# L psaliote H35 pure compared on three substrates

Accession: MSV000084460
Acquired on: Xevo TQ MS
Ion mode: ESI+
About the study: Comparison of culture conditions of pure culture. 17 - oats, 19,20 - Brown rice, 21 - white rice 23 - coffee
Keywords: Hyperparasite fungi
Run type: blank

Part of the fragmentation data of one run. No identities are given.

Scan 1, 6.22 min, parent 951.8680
155.0802 (519)
223.1515 (238)
278.2172 (445)
287.2008 (256)
328.1468 (585)
337.2773 (414)
389.1808 (244)
551.1957 (286)
580.4329 (396)
599.5161 (438)
639.4973 (244)
640.4979 (231)
640.9631 (530)
655.4850 (1000)
669.4872 (266)
670.4527 (261)
671.4750 (559)
671.8445 (396)
673.5003 (262)
805.5406 (244)
839.3265 (506)
949.7524 (268)

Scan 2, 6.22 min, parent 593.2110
89.0546 (207)
92.0617 (250)
95.0849 (278)
135.1190 (214)
181.1612 (199)
201.0162 (628)
253.2500 (407)
269.2263 (326)
338.1541 (321)
341.2399 (193)
345.2694 (450)
381.7039 (250)
384.0721 (329)
408.0929 (286)
494.3000 (214)
547.1740 (293)
548.1771 (1000)
551.3555 (321)
553.1293 (614)
553.3314 (507)
554.3192 (293)
572.3153 (371)

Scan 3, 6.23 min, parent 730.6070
86.0953 (107)
124.9991 (52)
184.0731 (1000)
195.0310 (62)
199.1566 (50)
267.0399 (49)
371.2196 (52)
391.3301 (63)
435.1056 (98)
453.1624 (40)
503.3029 (95)
556.4513 (50)
575.4900 (217)
575.5164 (72)
576.5012 (168)
576.5280 (54)
577.5072 (117)
589.5005 (54)
589.5359 (85)
633.4933 (59)
655.3547 (50)
671.4038 (54)

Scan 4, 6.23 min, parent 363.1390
145.0946 (1000)
169.0241 (309)
171.0000 (235)
173.0189 (279)
198.0305 (232)
211.9380 (456)
213.0152 (441)
221.8476 (250)
248.0147 (279)
251.0358 (583)
251.0493 (402)
260.1173 (338)
263.1717 (233)
276.1583 (265)
292.2446 (265)
308.0939 (485)
319.2709 (338)
320.2176 (265)
321.2029 (235)
325.9761 (235)
347.1583 (897)
349.2766 (324)

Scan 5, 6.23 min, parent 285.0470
95.0841 (1000)
102.0899 (433)
119.0890 (633)
130.0766 (467)
155.0768 (766)
159.8628 (313)
164.9925 (400)
171.1144 (400)
175.1430 (316)
181.0480 (350)
201.8543 (383)
202.9887 (467)
214.8885 (883)
215.8925 (350)
227.0008 (314)
228.8728 (483)
240.2291 (483)
243.2528 (550)
245.1003 (733)
245.8753 (833)
268.9844 (733)
269.2420 (317)

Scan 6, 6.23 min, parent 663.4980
169.0510 (48)
221.1324 (44)
313.2696 (70)
335.1464 (35)
337.2693 (35)
339.2881 (54)
340.1797 (65)
387.2082 (31)
453.1588 (42)
485.2672 (63)
495.2775 (77)
497.2687 (31)
513.2870 (100)
551.3266 (610)
552.3370 (64)
553.3412 (39)
577.5651 (32)
607.3914 (1000)
608.3950 (365)
608.4386 (32)

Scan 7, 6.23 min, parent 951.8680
115.0724 (927)
121.0972 (512)
237.0887 (576)
265.0712 (352)
334.1596 (682)
351.3445 (501)
353.2230 (906)
519.2674 (352)
525.2021 (352)
533.2538 (426)
651.4396 (405)
653.4756 (469)
654.4879 (693)
655.4882 (1000)
669.4683 (917)
670.4796 (373)
670.5123 (384)
671.4741 (704)
673.4910 (464)
751.3718 (735)
752.5415 (469)
820.6700 (373)

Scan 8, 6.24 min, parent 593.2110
79.0576 (340)
131.0918 (447)
141.1364 (564)
156.1453 (340)
157.0552 (904)
171.9999 (330)
184.0787 (652)
245.1072 (585)
245.2299 (351)
262.2175 (713)
263.2430 (527)
305.0778 (415)
395.1945 (532)
419.2185 (340)
481.2822 (415)
503.4216 (553)
519.4200 (788)
521.1739 (340)
521.4390 (330)
547.1701 (1000)
563.9846 (351)
574.5486 (394)

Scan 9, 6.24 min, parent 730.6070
124.9850 (36)
166.0649 (43)
184.0726 (1000)
185.0748 (133)
265.0919 (85)
432.8482 (44)
438.3597 (43)
439.3329 (38)
475.3320 (39)
502.3451 (52)
508.7759 (91)
575.4777 (129)
575.5060 (287)
576.4978 (145)
589.4813 (43)
589.5212 (181)
589.5964 (65)
590.5419 (37)
590.6064 (47)
688.4617 (39)
701.1135 (48)
730.6143 (42)

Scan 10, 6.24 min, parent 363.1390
193.0496 (156)
195.1375 (226)
230.0609 (287)
234.1370 (209)
237.0861 (200)
239.0640 (183)
251.0434 (1000)
273.2253 (339)
274.0259 (157)
307.0972 (148)
307.1228 (296)
307.2514 (322)
321.1581 (174)
321.2509 (200)
324.3270 (191)
325.0582 (209)
326.2182 (278)
329.2397 (148)
344.7282 (209)
345.1454 (165)
348.1607 (200)
360.0313 (174)

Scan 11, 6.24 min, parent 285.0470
93.9679 (170)
127.0015 (279)
151.0338 (291)
157.0468 (314)
159.8664 (151)
175.8632 (256)
180.9938 (1000)
184.0706 (535)
202.9036 (198)
203.1691 (337)
207.0004 (173)
216.8821 (733)
228.1488 (163)
244.8964 (221)
245.0264 (256)
245.1062 (256)
246.1126 (231)
246.8972 (186)
247.0112 (173)
257.1842 (244)
267.2453 (198)
271.0387 (163)

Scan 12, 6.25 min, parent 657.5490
90.0623 (195)
95.0856 (282)
265.2517 (208)
282.2742 (215)
319.2204 (798)
319.2392 (513)
320.2323 (437)
322.0851 (563)
337.1685 (201)
338.2774 (248)
339.2935 (322)
347.0905 (369)
375.2514 (1000)
376.2509 (195)
397.2446 (221)
443.8476 (242)
495.2536 (195)
586.2640 (483)
611.3227 (282)
613.4873 (396)
619.1258 (463)
639.4949 (228)
